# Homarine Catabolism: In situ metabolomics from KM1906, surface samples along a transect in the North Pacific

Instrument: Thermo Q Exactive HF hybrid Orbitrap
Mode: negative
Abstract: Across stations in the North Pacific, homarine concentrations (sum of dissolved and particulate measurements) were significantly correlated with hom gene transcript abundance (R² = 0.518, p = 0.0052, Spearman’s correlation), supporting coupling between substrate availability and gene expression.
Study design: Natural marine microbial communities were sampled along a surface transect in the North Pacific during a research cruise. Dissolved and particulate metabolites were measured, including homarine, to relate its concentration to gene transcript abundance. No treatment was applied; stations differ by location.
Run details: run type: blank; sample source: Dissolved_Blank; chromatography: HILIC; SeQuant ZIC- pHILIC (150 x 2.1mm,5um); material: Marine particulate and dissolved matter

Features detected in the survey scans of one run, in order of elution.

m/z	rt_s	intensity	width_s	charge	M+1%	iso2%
115.003	716	6.5e4	11	-	-	-
234.921	717	2.6e5	81	-	-	-
96.008	717	6.0e4	12	-	-	-
216.921	718	1.9e5	151	-	-	-
146.045	718	1.2e5	12	-	-	-
156.954	719	3.2e5	55	-	-	-
174.961	719	2.4e5	44	-	-	-
96.984	720	2.1e5	33	-	-	-
268.908	720	8.4e4	55	-	-	-
87.008	720	6.0e4	15	-	-	-
146.024	720	5.2e4	10	-	-	-
191.056	720	4.9e4	7	-	-	-
94.930	721	9.1e4	9	-	-	-
458.839	721	6.4e4	7	-	-	-
206.163	721	5.6e4	9	-	-	-
316.880	722	6.8e4	7	-	-	-
152.035	722	5.7e4	7	-	-	-
262.908	723	1.3e5	40	-	-	-
256.237	723	7.3e4	8	-	-	-
100.039	723	4.4e4	7	-	-	-
178.962	724	8.6e4	95	-	-	-
406.869	724	7.8e4	23	-	-	-
148.051	725	2.4e5	11	-	-	-
222.915	725	2.4e5	65	-	-	-
105.045	725	2.2e5	6	-	-	-
92.024	725	2.2e5	13	-	-	-
144.975	725	1.7e5	53	-	-	-
81.045	725	1.7e5	10	-	-	-
123.055	725	1.6e5	8	-	-	-
121.051	725	1.6e5	11	-	-	-
111.055	725	1.3e5	6	-	-	-
147.067	725	1.0e5	22	-	-	-
149.046	725	7.4e4	8	-	-	-
93.008	725	7.0e4	8	-	-	-
371.869	725	5.6e4	12	-	-	-
120.056	726	2.9e5	5	-	-	-
212.236	726	2.4e5	9	-	-	-
131.035	726	2.1e5	4	-	-	-
118.040	726	2.1e5	12	-	-	-
163.062	726	1.9e5	6	-	-	-
171.067	726	1.8e5	6	-	-	-
130.040	726	1.8e5	10	-	-	-
133.051	726	1.6e5	14	-	-	-
159.067	726	1.6e5	9	-	-	-
150.066	726	1.4e5	14	-	-	-
95.028	726	8.8e4	9	-	-	-
136.936	726	7.7e4	13	-	-	-
157.988	726	7.2e4	29	-	-	-
112.998	726	7.1e4	20	-	-	-
123.968	726	5.6e4	6	-	-	-
181.013	726	4.9e4	6	-	-	-
61.998	727	2.5e5	162	-	-	-
394.859	727	7.3e4	21	-	-	-
227.048	728	1.1e5	116	-	-	-
146.097	728	7.6e4	10	-	-	-
88.003	729	8.5e4	71	-	-	-
96.008	729	4.0e4	7	-	-	-
74.993	730	6.0e4	9	-	-	-
110.035	731	1.4e5	27	-	-	-
132.029	731	1.3e5	17	-	-	-
175.062	731	1.1e5	29	-	-	-
186.078	731	1.0e5	17	-	-	-
150.937	731	9.3e4	26	-	-	-
162.067	731	8.7e4	17	-	-	-
189.078	731	8.0e4	6	-	-	-
138.066	731	7.4e4	7	-	-	-
156.951	731	5.6e4	16	-	-	-
72.008	731	5.2e4	9	-	-	-
138.019	732	1.3e5	8	-	-	-
147.029	732	1.1e5	35	-	-	-
204.913	732	9.5e4	53	-	-	-
276.932	732	6.7e4	12	-	-	-
93.017	732	6.1e4	7	-	-	-
458.840	733	8.5e4	10	-	-	-
436.858	733	7.5e4	17	-	-	-
293.176	733	4.8e4	8	-	-	-
220.976	734	9.0e4	12	-	-	-
140.965	734	5.6e4	18	-	-	-
334.896	734	5.5e4	12	-	-	-
316.879	735	6.7e4	6	-	-	-
180.958	735	6.2e4	15	-	-	-
328.879	736	6.2e4	12	-	-	-
94.963	736	4.7e4	8	-	-	-
244.906	737	6.0e4	21	-	-	-
406.868	737	5.7e4	5	-	-	-
161.045	737	5.5e4	16	-	-	-
358.881	738	9.6e4	18	-	-	-
184.967	739	1.0e5	75	-	-	-
212.240	740	1.2e5	10	-	-	-
129.018	740	7.2e4	6	-	-	-
94.931	741	8.4e4	19	-	-	-
256.236	741	7.5e4	24	-	-	-
61.969	741	6.6e4	5	-	-	-
80.973	741	5.8e4	5	-	-	-
95.028	741	5.4e4	6	-	-	-
111.055	743	5.2e4	6	-	-	-
187.062	743	4.3e4	8	-	-	-
74.024	744	6.6e4	7	-	-	-
123.972	744	4.9e4	6	-	-	-
117.091	745	8.2e4	63	-	-	-
123.993	745	5.8e4	25	-	-	-
707.306	746	1.3e5	9	-	-	-
389.126	747	7.3e4	9	-	-	-
397.113	748	1.6e5	17	-	-	-
374.128	748	1.2e5	15	-	-	-
415.141	748	6.8e4	5	-	-	-
481.096	749	2.2e5	16	-	-	-
459.114	749	1.7e5	16	-	-	-
147.067	749	1.1e5	6	-	-	-
503.078	749	8.3e4	10	-	-	-
491.094	749	6.6e4	12	-	-	-
355.154	750	1.5e5	15	-	-	-
81.045	750	1.2e5	11	-	-	-
120.037	750	1.1e5	12	-	-	-
138.066	750	7.9e4	12	-	-	-
61.037	750	7.6e4	39	-	-	-
211.912	751	2.6e5	25	-	-	-
473.083	751	1.3e5	13	-	-	-
431.089	751	7.4e4	7	-	-	-
135.035	751	6.8e4	9	-	-	-
195.906	751	6.7e4	8	-	-	-
102.027	752	8.8e4	14	-	-	-
117.018	753	2.0e5	16	-	-	-
199.170	753	9.5e4	21	-	-	-
525.173	754	1.1e5	6	-	-	-
124.051	755	1.1e5	15	-	-	-
200.986	755	4.3e4	8	-	-	-
173.011	756	7.8e4	7	-	-	-
127.039	756	4.5e4	9	-	-	-
298.962	757	9.3e4	11	-	-	-
107.049	757	7.1e4	13	-	-	-
118.040	757	2.0e5	6	-	-	-
157.051	757	1.8e5	17	-	-	-
175.062	757	1.2e5	15	-	-	-
189.078	757	1.1e5	5	-	-	-
61.115	758	1.5e5	12	-	-	-
170.009	758	1.3e5	13	-	-	-
112.998	758	5.3e4	17	-	-	-
192.998	759	2.8e5	15	-	-	-
232.990	760	1.4e5	14	-	-	-
63.961	760	5.3e4	7	-	-	-
74.024	762	8.1e4	8	-	-	-
68.013	763	3.0e5	4	-	-	-
65.013	763	2.9e5	4	-	-	-
92.024	763	2.7e5	9	-	-	-
134.035	763	2.7e5	9	-	-	-
136.051	763	2.6e5	8	-	-	-
122.035	763	2.4e5	7	-	-	-
148.051	763	2.0e5	9	-	-	-
189.078	763	1.8e5	4	-	-	-
107.024	763	1.5e5	18	-	-	-
147.067	763	1.5e5	8	-	-	-
110.035	763	1.5e5	7	-	-	-
95.024	763	1.4e5	8	-	-	-
111.055	763	1.3e5	10	-	-	-
186.078	763	1.3e5	12	-	-	-
175.062	763	1.2e5	9	-	-	-
162.067	763	1.1e5	15	-	-	-
121.040	763	1.1e5	17	-	-	-
99.019	763	1.0e5	7	-	-	-
177.078	763	9.9e4	15	-	-	-
137.035	763	9.3e4	18	-	-	-
125.035	763	9.0e4	7	-	-	-
146.072	763	8.0e4	10	-	-	-
414.876	763	7.1e4	14	-	-	-
227.046	764	1.0e5	16	-	-	-
135.035	765	7.7e4	43	-	-	-
227.057	766	1.7e5	7	-	-	-
322.886	766	1.0e5	30	-	-	-
103.998	766	8.9e4	39	-	-	-
144.056	766	7.7e4	8	-	-	-
222.926	767	7.1e4	24	-	-	-
212.016	768	1.3e5	14	-	-	-
166.957	769	2.0e5	155	-	-	-
200.944	769	6.8e4	20	-	-	-
268.925	770	5.9e4	16	-	-	-
140.977	770	5.6e4	19	-	-	-
294.904	771	1.6e5	31	-	-	-
140.965	771	4.2e4	7	-	-	-
320.896	772	9.2e4	14	-	-	-
328.879	772	6.6e4	58	-	-	-
123.976	772	4.7e4	31	-	-	-
61.036	773	8.4e4	7	-	-	-
87.008	773	7.2e4	35	-	-	-
120.056	774	3.1e5	5	-	-	-
163.062	774	2.7e5	5	-	-	-
133.051	774	2.3e5	10	-	-	-
105.045	774	2.2e5	5	-	-	-
97.040	774	8.1e4	7	-	-	-
156.951	774	5.2e4	8	-	-	-
125.035	774	4.6e4	10	-	-	-
144.975	775	1.3e5	13	-	-	-
332.884	775	9.7e4	16	-	-	-
103.003	777	1.2e5	16	-	-	-
196.936	777	7.1e4	56	-	-	-
115.003	778	7.9e4	16	-	-	-
215.082	778	5.4e4	10	-	-	-
61.970	779	7.0e4	18	-	-	-
228.981	780	1.1e5	16	-	-	-
88.003	780	8.2e4	45	-	-	-
198.954	780	7.7e4	17	-	-	-
133.013	781	2.9e5	23	-	-	-
147.067	781	9.7e4	18	-	-	-
380.863	781	8.0e4	16	-	-	-
173.083	781	6.7e4	7	-	-	-
62.970	781	5.2e4	7	-	-	-
211.912	782	3.1e5	21	-	-	-
227.046	782	8.2e4	14	-	-	-
215.082	782	5.7e4	6	-	-	-
99.044	782	4.5e4	7	-	-	-
122.967	783	2.6e5	187	-	-	-
212.131	783	1.3e5	12	-	-	-
254.907	783	7.3e4	18	-	-	-
94.931	783	6.8e4	23	-	-	-
61.036	783	6.6e4	12	-	-	-
63.961	783	4.9e4	14	-	-	-
130.040	784	2.1e5	14	-	-	-
175.062	784	1.3e5	9	-	-	-
186.078	784	9.2e4	16	-	-	-
107.024	784	8.5e4	16	-	-	-
244.906	784	6.8e4	26	-	-	-
157.086	784	4.8e4	8	-	-	-
123.909	784	4.1e4	8	-	-	-
61.001	785	2.8e5	12	-	-	-
68.013	785	2.2e5	14	-	-	-
165.019	785	2.0e5	15	-	-	-
82.029	785	1.6e5	16	-	-	-
171.138	785	8.3e4	22	-	-	-
536.817	785	7.8e4	14	-	-	-
114.019	785	4.6e4	10	-	-	-
138.066	786	1.0e5	8	-	-	-
162.067	786	7.4e4	16	-	-	-
334.896	786	6.8e4	21	-	-	-
74.993	786	5.3e4	7	-	-	-
228.915	786	5.1e4	9	-	-	-
144.975	787	1.4e5	70	-	-	-
180.958	788	7.0e4	18	-	-	-
137.035	788	5.8e4	12	-	-	-
136.051	789	2.0e5	15	-	-	-
124.001	789	4.7e4	7	-	-	-
117.091	790	8.6e4	35	-	-	-
249.970	790	5.3e4	18	-	-	-
294.888	791	6.6e4	8	-	-	-
398.873	792	1.1e5	14	-	-	-
199.170	792	9.6e4	44	-	-	-
268.925	792	8.1e4	8	-	-	-
63.961	792	5.4e4	8	-	-	-
436.858	792	1.1e5	56	-	-	-
198.078	792	6.4e4	8	-	-	-
212.235	793	2.1e5	8	-	-	-
204.913	793	8.6e4	65	-	-	-
358.860	793	6.4e4	11	-	-	-
212.131	794	1.3e5	42	-	-	-
90.009	794	9.9e4	11	-	-	-
93.008	794	9.7e4	8	-	-	-
124.051	794	8.1e4	17	-	-	-
108.019	794	5.2e4	5	-	-	-
107.049	795	4.6e4	8	-	-	-
159.011	796	5.5e4	9	-	-	-
71.013	797	8.1e4	63	-	-	-
256.236	797	6.9e4	13	-	-	-
244.906	797	5.1e4	9	-	-	-
96.056	797	4.0e4	10	-	-	-
123.910	798	5.1e4	19	-	-	-
380.863	799	7.2e4	32	-	-	-
146.097	799	6.0e4	8	-	-	-
280.904	800	5.4e4	5	-	-	-
336.899	801	2.5e5	79	-	-	-
298.914	801	2.4e5	73	-	-	-
458.840	801	8.8e4	34	-	-	-
335.903	801	6.1e4	9	-	-	-
498.832	801	4.8e4	6	-	-	-
180.958	803	8.0e4	24	-	-	-
122.034	803	7.8e4	5	-	-	-
420.855	803	7.2e4	42	-	-	-
113.060	805	4.2e4	10	-	-	-
61.115	807	1.9e5	30	-	-	-
68.013	808	3.1e5	5	-	-	-
65.013	808	3.1e5	6	-	-	-
82.029	808	2.9e5	6	-	-	-
163.062	808	2.8e5	5	-	-	-
148.051	808	2.6e5	6	-	-	-
134.035	808	2.6e5	6	-	-	-
82.040	808	2.5e5	4	-	-	-
110.035	808	2.2e5	11	-	-	-
95.024	808	2.0e5	6	-	-	-
130.040	808	2.0e5	4	-	-	-
150.066	808	2.0e5	8	-	-	-
157.051	808	2.0e5	7	-	-	-
124.051	808	1.9e5	7	-	-	-
186.078	808	1.7e5	4	-	-	-
111.055	808	1.7e5	4	-	-	-
65.997	808	1.5e5	12	-	-	-
97.040	808	1.4e5	9	-	-	-
162.067	808	1.3e5	33	-	-	-
177.078	808	1.3e5	6	-	-	-
121.040	808	1.3e5	8	-	-	-
138.066	808	1.0e5	6	-	-	-
149.046	808	9.2e4	17	-	-	-
99.988	808	8.3e4	10	-	-	-
61.036	808	7.1e4	20	-	-	-
215.082	808	5.0e4	13	-	-	-
159.011	808	5.8e4	8	-	-	-
74.992	809	5.7e4	8	-	-	-
143.070	809	5.4e4	5	-	-	-
414.876	810	6.9e4	40	-	-	-
100.039	810	5.2e4	10	-	-	-
536.818	810	4.8e4	6	-	-	-
198.968	811	8.2e4	22	-	-	-
257.925	811	6.0e4	27	-	-	-
256.236	812	8.5e4	11	-	-	-
360.889	812	4.8e4	5	-	-	-
268.925	814	4.5e4	9	-	-	-
220.936	815	6.6e4	7	-	-	-
127.039	815	5.2e4	6	-	-	-
135.035	816	1.0e5	29	-	-	-
146.097	816	6.8e4	20	-	-	-
61.969	816	6.5e4	9	-	-	-
107.049	816	5.9e4	9	-	-	-
140.977	816	5.6e4	13	-	-	-
99.044	816	5.3e4	5	-	-	-
558.799	816	5.2e4	8	-	-	-
276.932	817	1.2e5	86	-	-	-
124.002	817	4.1e4	8	-	-	-
358.881	818	1.6e5	82	-	-	-
186.078	818	1.5e5	22	-	-	-
112.998	818	9.9e4	20	-	-	-
87.008	818	7.8e4	39	-	-	-
212.134	819	1.5e5	28	-	-	-
93.017	819	6.1e4	10	-	-	-
211.278	820	1.5e5	59	-	-	-
184.967	820	1.1e5	101	-	-	-
61.036	821	7.1e4	9	-	-	-
68.024	821	6.8e4	17	-	-	-
148.051	822	2.7e5	7	-	-	-
120.056	822	2.5e5	17	-	-	-
163.062	822	2.5e5	19	-	-	-
105.045	822	2.2e5	16	-	-	-
118.040	822	2.2e5	14	-	-	-
122.035	822	1.9e5	12	-	-	-
133.051	822	1.9e5	14	-	-	-
90.009	822	1.2e5	18	-	-	-
187.062	822	1.2e5	10	-	-	-
199.170	822	1.0e5	37	-	-	-
146.072	822	8.5e4	16	-	-	-
147.067	823	9.6e4	21	-	-	-
113.035	823	6.4e4	19	-	-	-
61.001	824	2.9e5	14	-	-	-
92.024	824	2.8e5	16	-	-	-
65.013	824	2.7e5	19	-	-	-
95.024	824	1.9e5	26	-	-	-
82.040	824	1.9e5	17	-	-	-
212.017	824	1.7e5	43	-	-	-
66.009	824	1.6e5	14	-	-	-
159.067	824	1.5e5	17	-	-	-
125.035	824	1.3e5	15	-	-	-
134.071	824	8.3e4	13	-	-	-
283.630	824	7.8e4	160	-	-	-
420.855	824	7.7e4	8	-	-	-
108.056	824	6.4e4	7	-	-	-
337.898	824	5.9e4	7	-	-	-
78.958	824	5.3e4	12	-	-	-
145.051	825	2.8e5	17	-	-	-
121.051	825	1.8e5	21	-	-	-
131.035	825	1.8e5	20	-	-	-
130.040	825	1.7e5	6	-	-	-
320.896	825	1.3e5	38	-	-	-
204.913	825	7.2e4	28	-	-	-
67.029	825	6.3e4	9	-	-	-
61.017	826	2.5e5	10	-	-	-
212.876	827	1.4e5	56	-	-	-
201.985	827	7.8e4	5	-	-	-
227.047	828	1.1e5	15	-	-	-
102.055	828	8.2e4	33	-	-	-
256.236	828	6.4e4	8	-	-	-
215.083	828	6.3e4	6	-	-	-
149.046	829	8.9e4	8	-	-	-
94.029	829	7.0e4	7	-	-	-
257.925	829	6.2e4	7	-	-	-
258.921	830	2.2e5	82	-	-	-
129.091	830	1.7e5	182	-	-	-
376.948	830	9.0e4	16	-	-	-
77.968	831	9.0e4	12	-	-	-
78.966	831	7.7e4	28	-	-	-
262.961	832	2.6e5	15	-	-	-
63.961	832	7.8e4	30	-	-	-
380.863	833	9.0e4	8	-	-	-
452.930	834	3.0e5	18	-	-	-
68.013	834	2.9e5	7	-	-	-
138.066	834	1.0e5	24	-	-	-
114.019	834	8.4e4	38	-	-	-
155.988	835	2.4e5	12	-	-	-
81.045	835	1.7e5	11	-	-	-
111.055	835	1.3e5	10	-	-	-
117.091	835	1.0e5	37	-	-	-
143.071	835	7.7e4	7	-	-	-
96.969	836	1.4e5	42	-	-	-
328.933	836	1.1e5	20	-	-	-
171.983	836	8.6e4	14	-	-	-
235.121	836	7.1e4	18	-	-	-
